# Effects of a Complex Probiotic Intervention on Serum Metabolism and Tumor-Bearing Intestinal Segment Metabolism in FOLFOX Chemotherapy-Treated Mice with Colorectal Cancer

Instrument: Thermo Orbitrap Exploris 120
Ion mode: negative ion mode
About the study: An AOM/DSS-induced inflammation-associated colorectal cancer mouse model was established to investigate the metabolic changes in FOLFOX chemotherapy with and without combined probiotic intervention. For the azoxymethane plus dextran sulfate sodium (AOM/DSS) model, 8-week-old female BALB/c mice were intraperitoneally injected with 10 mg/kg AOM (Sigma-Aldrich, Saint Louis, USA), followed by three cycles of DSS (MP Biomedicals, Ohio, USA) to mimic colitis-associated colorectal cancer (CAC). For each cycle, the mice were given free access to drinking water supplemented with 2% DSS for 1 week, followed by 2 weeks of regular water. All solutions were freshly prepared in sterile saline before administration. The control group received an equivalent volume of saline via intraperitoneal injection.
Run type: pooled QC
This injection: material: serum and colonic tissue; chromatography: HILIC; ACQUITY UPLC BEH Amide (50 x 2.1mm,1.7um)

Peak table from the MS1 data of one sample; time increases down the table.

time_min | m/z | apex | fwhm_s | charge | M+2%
0.54 | 201.025 | 7.1e5 | 11 | - | -
0.54 | 497.165 | 6.6e5 | 3 | - | -
0.54 | 111.947 | 6.5e5 | 49 | - | -
0.54 | 381.030 | 5.7e5 | 5 | - | -
0.54 | 255.087 | 4.0e5 | 5 | - | -
0.55 | 79.957 | 1.9e6 | 44 | - | -
0.55 | 226.995 | 1.0e6 | 5 | - | -
0.55 | 193.022 | 7.7e5 | 3 | - | -
0.55 | 475.199 | 6.1e5 | 6 | - | -
0.55 | 496.272 | 5.6e5 | 7 | 1 | -
0.55 | 391.211 | 3.9e5 | 6 | - | -
0.55 | 124.979 | 3.6e5 | 12 | - | -
0.55 | 399.183 | 3.5e5 | 5 | - | -
0.55 | 122.969 | 3.4e5 | 11 | - | -
0.55 | 137.986 | 3.4e5 | 3 | - | -
0.55 | 228.992 | 3.1e5 | 7 | - | -
0.55 | 440.227 | 3.0e5 | 4 | - | -
0.55 | 543.242 | 1.9e5 | 3 | - | -
0.56 | 416.228 | 1.3e6 | 3 | - | -
0.56 | 241.071 | 9.5e5 | 4 | - | -
0.56 | 302.061 | 9.3e5 | 3 | - | -
0.56 | 315.253 | 8.9e5 | 7 | 1 | -
0.56 | 962.537 | 4.4e5 | 5 | - | -
0.56 | 1022.592 | 4.0e5 | 3 | - | -
0.56 | 249.076 | 3.8e5 | 5 | - | -
0.56 | 209.031 | 3.7e5 | 5 | - | -
0.56 | 156.066 | 2.4e5 | 3 | - | -
0.56 | 457.331 | 2.1e5 | 3 | - | -
0.56 | 175.097 | 1.7e5 | 5 | - | -
0.56 | 358.241 | 1.6e5 | 3 | - | -
0.56 | 473.325 | 1.5e5 | 3 | - | -
0.57 | 379.248 | 1.5e6 | 11 | 1 | -
0.57 | 918.592 | 1.4e6 | 3 | 1 | -
0.57 | 101.024 | 1.4e6 | 5 | - | -
0.57 | 998.593 | 1.1e6 | 3 | 1 | 24
0.57 | 194.048 | 1.1e6 | 4 | - | -
0.57 | 850.594 | 9.1e5 | 3 | 1 | -
0.57 | 145.086 | 8.2e5 | 5 | - | -
0.57 | 916.576 | 6.6e5 | 3 | - | -
0.57 | 848.578 | 6.4e5 | 4 | 1 | -
0.57 | 490.292 | 3.9e5 | 4 | - | -
0.57 | 855.584 | 3.9e5 | 3 | - | -
0.57 | 132.074 | 3.7e5 | 15 | - | -
0.57 | 285.206 | 3.5e5 | 10 | - | -
0.57 | 996.577 | 3.4e5 | 6 | 1 | -
0.57 | 978.566 | 2.8e5 | 4 | 1 | -
0.57 | 187.097 | 2.1e5 | 11 | - | -
0.57 | 496.245 | 1.6e5 | 6 | - | -
0.58 | 852.609 | 1.5e6 | 3 | 1 | 24
0.58 | 871.576 | 1.2e6 | 4 | 1 | 22
0.58 | 894.622 | 1.1e6 | 3 | - | -
0.58 | 890.590 | 8.7e5 | 4 | 1 | -
0.58 | 508.302 | 6.2e5 | 4 | - | -
0.58 | 970.561 | 5.9e5 | 9 | 1 | -
0.58 | 479.277 | 5.8e5 | 13 | - | -
0.58 | 798.540 | 5.5e5 | 3 | 1 | -
0.58 | 936.520 | 4.6e5 | 7 | - | -
0.58 | 888.573 | 4.3e5 | 3 | - | -
0.58 | 355.248 | 3.6e5 | 5 | - | -
0.58 | 964.551 | 3.6e5 | 7 | - | -
0.58 | 897.639 | 3.5e5 | 3 | - | -
0.58 | 255.122 | 2.6e5 | 4 | - | -
0.58 | 190.017 | 2.3e5 | 4 | - | -
0.58 | 994.563 | 1.9e5 | 5 | - | -
0.58 | 448.245 | 1.7e5 | 5 | - | -
0.58 | 175.072 | 1.5e5 | 3 | - | -
0.60 | 241.082 | 2.0e6 | 3 | - | -
0.60 | 778.571 | 1.5e6 | 5 | 1 | -
0.60 | 83.170 | 1.3e6 | 3 | - | -
0.60 | 843.547 | 1.3e6 | 4 | 1 | -
0.60 | 826.594 | 1.2e6 | 4 | 1 | -
0.60 | 838.557 | 8.1e5 | 5 | 1 | -
0.60 | 450.357 | 8.0e5 | 3 | - | -
0.60 | 83.058 | 7.8e5 | 3 | - | -
0.60 | 301.103 | 7.7e5 | 3 | - | -
0.60 | 760.525 | 7.5e5 | 4 | 1 | -
0.60 | 147.011 | 7.4e5 | 6 | - | -
0.60 | 744.495 | 7.1e5 | 4 | 1 | -
0.60 | 85.837 | 6.8e5 | 4 | - | -
0.60 | 810.504 | 6.3e5 | 3 | 1 | -
0.60 | 83.281 | 6.2e5 | 3 | - | -
0.60 | 954.567 | 6.0e5 | 5 | - | -
0.60 | 304.077 | 5.5e5 | 4 | - | -
0.60 | 321.090 | 5.3e5 | 5 | - | -
0.60 | 83.394 | 5.3e5 | 4 | - | -
0.60 | 952.552 | 5.2e5 | 4 | - | -
0.60 | 941.581 | 4.9e5 | 6 | - | -
0.60 | 96.512 | 4.4e5 | 3 | - | -
0.60 | 854.587 | 4.1e5 | 4 | - | -
0.60 | 963.569 | 3.7e5 | 4 | - | -
0.60 | 812.519 | 3.6e5 | 3 | - | -
0.60 | 151.039 | 3.5e5 | 6 | - | -
0.60 | 240.036 | 3.4e5 | 4 | - | -
0.60 | 85.948 | 3.2e5 | 3 | - | -
0.60 | 93.509 | 3.2e5 | 4 | - | -
0.60 | 965.589 | 3.0e5 | 7 | - | -
0.60 | 86.061 | 2.9e5 | 3 | - | -
0.60 | 966.573 | 2.9e5 | 6 | - | -
0.60 | 480.274 | 2.8e5 | 6 | - | -
0.60 | 213.112 | 2.4e5 | 4 | - | -
